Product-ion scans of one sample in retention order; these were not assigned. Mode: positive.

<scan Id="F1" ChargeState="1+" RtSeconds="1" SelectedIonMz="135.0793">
<mzs>93.045 94.053 135.079 84.032 83.025</mzs>
<intensities>1.00 0.77 0.63 0.13 0.04</intensities>
</scan>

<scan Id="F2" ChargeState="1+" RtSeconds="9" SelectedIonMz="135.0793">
<mzs>93.045 94.053 135.079 84.032 83.025</mzs>
<intensities>1.00 0.79 0.66 0.13 0.04</intensities>
</scan>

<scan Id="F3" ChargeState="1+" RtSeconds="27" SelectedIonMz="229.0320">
<mzs>229.032 142.086 70.066</mzs>
<intensities>1.00 0.11 0.05</intensities>
</scan>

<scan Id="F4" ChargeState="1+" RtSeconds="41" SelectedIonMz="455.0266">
<mzs>163.039 252.979 409.021 135.044 145.028 234.969 302.995 330.990 164.042 276.977 363.016 391.011 117.033 326.995</mzs>
<intensities>1.00 0.29 0.27 0.13 0.11 0.11 0.07 0.07 0.07 0.06 0.04 0.04 0.04 0.03</intensities>
</scan>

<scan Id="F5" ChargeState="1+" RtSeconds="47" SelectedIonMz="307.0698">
<mzs>307.068 177.055 261.056 279.066 206.012 145.028 279.027 218.011 192.033 233.021 130.066 131.118 235.077 84.081 238.882 242.958 169.807 71.896 65.890</mzs>
<intensities>1.00 0.31 0.30 0.22 0.14 0.12 0.12 0.12 0.11 0.10 0.08 0.07 0.06 0.06 0.06 0.06 0.05 0.05 0.05</intensities>
</scan>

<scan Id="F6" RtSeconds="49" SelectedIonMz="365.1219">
<mzs>365.121 203.053 185.042 351.152 173.966</mzs>
<intensities>1.00 0.15 0.10 0.06 0.06</intensities>
</scan>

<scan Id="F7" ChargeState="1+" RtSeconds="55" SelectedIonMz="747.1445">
<mzs>747.144 163.039 273.028 255.018 237.007 429.070 393.051 411.059 145.029 56.966 161.012 729.128 189.007 365.053 135.044 375.038 347.045 231.018 313.665 218.997 165.812 143.003 203.022 349.064</mzs>
<intensities>1.00 0.85 0.50 0.47 0.46 0.45 0.20 0.16 0.13 0.13 0.12 0.11 0.11 0.10 0.09 0.08 0.08 0.07 0.07 0.06 0.06 0.06 0.06 0.05</intensities>
</scan>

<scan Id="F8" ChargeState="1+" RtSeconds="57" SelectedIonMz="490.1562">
<mzs>177.054 145.028 222.111 123.044 472.244 275.972 70.066 165.055 416.304 72.082 400.166 251.000 77.015</mzs>
<intensities>1.00 0.32 0.16 0.07 0.06 0.06 0.05 0.04 0.04 0.04 0.03 0.03 0.03</intensities>
</scan>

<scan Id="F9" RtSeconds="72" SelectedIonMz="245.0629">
<mzs>177.055 145.028 86.097 231.018 56.966 117.034 161.012 143.002 203.022 187.028 185.012 222.048 204.036 178.059 213.041 189.006 169.017</mzs>
<intensities>1.00 0.36 0.29 0.16 0.13 0.11 0.11 0.10 0.08 0.08 0.07 0.07 0.05 0.05 0.05 0.05 0.04</intensities>
</scan>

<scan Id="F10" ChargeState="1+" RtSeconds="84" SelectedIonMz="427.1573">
<mzs>427.156 203.052 265.105 85.029 185.042 351.030</mzs>
<intensities>1.00 0.12 0.10 0.04 0.04 0.03</intensities>
</scan>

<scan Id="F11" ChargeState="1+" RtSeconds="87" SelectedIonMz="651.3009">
<mzs>651.300 329.147 499.255 122.058 327.131 180.086 369.141 108.042 121.946</mzs>
<intensities>1.00 0.56 0.11 0.10 0.07 0.07 0.06 0.05 0.03</intensities>
</scan>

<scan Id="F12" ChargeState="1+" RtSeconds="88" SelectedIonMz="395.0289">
<mzs>287.044 269.033 177.055 145.028 146.997 341.054 323.044 225.043 56.966 128.986 243.054 349.024 251.023 236.000 254.009 270.235 289.891 127.979 50.076</mzs>
<intensities>1.00 0.63 0.56 0.28 0.27 0.25 0.23 0.20 0.17 0.15 0.11 0.10 0.09 0.09 0.08 0.08 0.07 0.07 0.06</intensities>
</scan>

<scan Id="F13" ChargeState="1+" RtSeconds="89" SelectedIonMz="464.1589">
<mzs>131.049 163.075 103.055</mzs>
<intensities>1.00 0.51 0.12</intensities>
</scan>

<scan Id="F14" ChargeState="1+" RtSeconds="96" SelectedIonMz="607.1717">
<mzs>561.164 417.123 387.111 399.111 237.027 354.075 402.100 372.088 116.986 91.969 384.088 257.182 428.310 517.302 334.070 211.027 54.974</mzs>
<intensities>1.00 0.43 0.22 0.15 0.14 0.13 0.11 0.08 0.08 0.07 0.07 0.07 0.07 0.06 0.06 0.06 0.05</intensities>
</scan>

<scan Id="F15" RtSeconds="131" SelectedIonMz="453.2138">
<mzs>398.341 399.343 162.968 144.958 199.977 98.097 287.992 271.998 217.987 161.961 187.976 185.960 314.008 225.991 149.961 302.009 362.031 175.976 229.988 186.968 55.935 167.986 223.977 440.350 380.325 316.025 131.950 173.962 396.328 289.002 231.287 235.997 274.015 125.059 408.367</mzs>
<intensities>1.00 0.14 0.14 0.12 0.10 0.09 0.07 0.07 0.07 0.06 0.05 0.05 0.05 0.05 0.04 0.04 0.04 0.04 0.04 0.04 0.04 0.04 0.04 0.04 0.04 0.03 0.03 0.03 0.03 0.03 0.03 0.03 0.03 0.03 0.03</intensities>
</scan>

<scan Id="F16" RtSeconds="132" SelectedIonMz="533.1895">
<mzs>249.027 487.184 291.038 170.996 189.007 231.017 367.143 267.039 128.986 201.007 533.190 98.976 116.986 146.996 177.007 161.012 110.976 158.996 91.970 134.996 81.070 487.115 355.144 307.120 398.342 143.001 237.028</mzs>
<intensities>1.00 0.81 0.36 0.30 0.25 0.19 0.17 0.13 0.11 0.09 0.08 0.08 0.07 0.07 0.07 0.07 0.06 0.06 0.05 0.05 0.04 0.04 0.04 0.04 0.03 0.03 0.03</intensities>
</scan>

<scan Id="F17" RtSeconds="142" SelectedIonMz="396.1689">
<mzs>135.080 208.075 396.169 209.117 211.123 210.120 180.062 136.084 137.086 292.226 193.070 171.056 199.070 189.067 217.080 131.001 56.966 310.236 379.203 107.049 225.043 149.012 191.107 243.054 202.076 174.061 184.064 112.991 138.128 152.049</mzs>
<intensities>1.00 0.87 0.68 0.57 0.53 0.52 0.48 0.38 0.20 0.18 0.18 0.15 0.13 0.12 0.12 0.11 0.09 0.08 0.08 0.08 0.07 0.06 0.06 0.06 0.05 0.05 0.05 0.05 0.04 0.04</intensities>
</scan>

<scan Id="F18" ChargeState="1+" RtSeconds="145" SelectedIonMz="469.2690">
<mzs>469.269 110.084 124.099 153.102 111.092 135.080 151.122 398.342 379.204 417.316 91.964 81.991 81.964 401.184 134.073</mzs>
<intensities>1.00 0.26 0.16 0.06 0.06 0.04 0.03 0.03 0.02 0.02 0.02 0.02 0.01 0.01 0.01</intensities>
</scan>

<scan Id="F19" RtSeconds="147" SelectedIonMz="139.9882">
<mzs>74.097 116.972 114.089 56.966 57.936 111.969</mzs>
<intensities>1.00 0.20 0.14 0.03 0.03 0.03</intensities>
</scan>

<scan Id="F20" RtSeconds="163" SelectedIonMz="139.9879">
<mzs>74.097 116.972 114.089 56.966</mzs>
<intensities>1.00 0.21 0.16 0.04</intensities>
</scan>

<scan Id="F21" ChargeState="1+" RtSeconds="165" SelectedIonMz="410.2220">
<mzs>387.206 369.195 229.075 247.086 351.185 333.175 269.106 301.365 261.103 258.079 277.048 199.065 242.907 121.087</mzs>
<intensities>1.00 0.92 0.52 0.46 0.42 0.16 0.08 0.05 0.05 0.04 0.04 0.04 0.04 0.04</intensities>
</scan>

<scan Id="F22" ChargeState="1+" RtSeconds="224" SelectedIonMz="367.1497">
<mzs>367.150 331.174 343.880 283.970</mzs>
<intensities>1.00 0.04 0.02 0.02</intensities>
</scan>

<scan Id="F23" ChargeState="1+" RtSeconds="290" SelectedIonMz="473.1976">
<mzs>473.197 172.952 228.979 337.204 154.942 190.963 319.195 210.969 455.184 271.735 436.973 86.994</mzs>
<intensities>1.00 0.22 0.17 0.15 0.14 0.13 0.12 0.11 0.09 0.07 0.07 0.06</intensities>
</scan>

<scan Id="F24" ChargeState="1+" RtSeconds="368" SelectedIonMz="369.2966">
<mzs>369.297 60.081</mzs>
<intensities>1.00 0.05</intensities>
</scan>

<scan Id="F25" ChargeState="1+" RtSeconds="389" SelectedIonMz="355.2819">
<mzs>355.282 308.900 331.915 218.869 326.911 214.872 276.874 222.215 51.941 115.861 72.103</mzs>
<intensities>1.00 0.17 0.07 0.06 0.03 0.03 0.03 0.02 0.02 0.02 0.01</intensities>
</scan>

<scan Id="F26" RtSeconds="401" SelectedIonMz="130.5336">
<mzs>87.005 113.964 96.010 78.000 72.082</mzs>
<intensities>1.00 0.27 0.22 0.04 0.03</intensities>
</scan>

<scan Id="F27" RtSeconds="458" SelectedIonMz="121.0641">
<mzs>121.064 81.046 80.038 106.041 68.051 93.046 80.050 52.019 95.061 94.066 53.027 79.030</mzs>
<intensities>1.00 0.44 0.13 0.11 0.08 0.03 0.03 0.03 0.02 0.02 0.02 0.01</intensities>
</scan>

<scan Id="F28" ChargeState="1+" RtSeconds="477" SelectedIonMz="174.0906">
<mzs>174.090 92.038 133.064 106.053 65.027 147.079 132.056 111.056</mzs>
<intensities>1.00 0.91 0.61 0.15 0.15 0.10 0.05 0.03</intensities>
</scan>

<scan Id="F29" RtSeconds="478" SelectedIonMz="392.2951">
<mzs>392.295 89.060 149.024 151.097 120.081 150.028 55.971 272.088 261.860</mzs>
<intensities>1.00 0.11 0.11 0.06 0.05 0.05 0.04 0.04 0.04</intensities>
</scan>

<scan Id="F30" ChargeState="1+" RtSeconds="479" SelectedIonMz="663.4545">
<mzs>495.266 439.204 327.078 383.141 663.456 607.391 57.071 551.332 251.048 455.004</mzs>
<intensities>1.00 0.63 0.61 0.50 0.45 0.38 0.32 0.25 0.05 0.03</intensities>
</scan>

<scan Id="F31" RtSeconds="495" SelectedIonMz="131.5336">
<mzs>97.010 88.005 91.030 115.964 116.972 106.015 85.077 62.930 121.966 111.021 78.999</mzs>
<intensities>1.00 0.86 0.68 0.25 0.11 0.10 0.05 0.04 0.03 0.03 0.03</intensities>
</scan>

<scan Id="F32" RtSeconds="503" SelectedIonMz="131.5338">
<mzs>97.010 88.005 91.030 115.964 106.015 116.972 62.930 121.966 78.999 111.021 85.077</mzs>
<intensities>1.00 0.79 0.51 0.22 0.12 0.08 0.05 0.04 0.03 0.03 0.03</intensities>
</scan>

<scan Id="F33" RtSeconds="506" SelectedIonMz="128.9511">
<mzs>86.007 111.969 112.100 95.012 85.008 123.966 77.002 94.013</mzs>
<intensities>1.00 0.26 0.25 0.24 0.23 0.05 0.04 0.03</intensities>
</scan>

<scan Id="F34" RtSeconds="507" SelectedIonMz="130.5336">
<mzs>87.005 113.964 96.010 77.999</mzs>
<intensities>1.00 0.27 0.15 0.04</intensities>
</scan>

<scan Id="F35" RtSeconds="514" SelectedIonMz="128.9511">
<mzs>86.007 111.969 95.012 123.966 69.935 87.945 112.100 77.002 105.955 87.056</mzs>
<intensities>1.00 0.26 0.22 0.16 0.10 0.06 0.06 0.05 0.04 0.04</intensities>
</scan>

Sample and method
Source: Solanum tuberosum
Instrument: Orbitrap
Study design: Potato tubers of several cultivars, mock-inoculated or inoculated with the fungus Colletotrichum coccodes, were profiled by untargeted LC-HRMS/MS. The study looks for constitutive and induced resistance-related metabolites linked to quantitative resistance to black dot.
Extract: methanol with 1% acetic acid
Material: tuber skin (periderm)
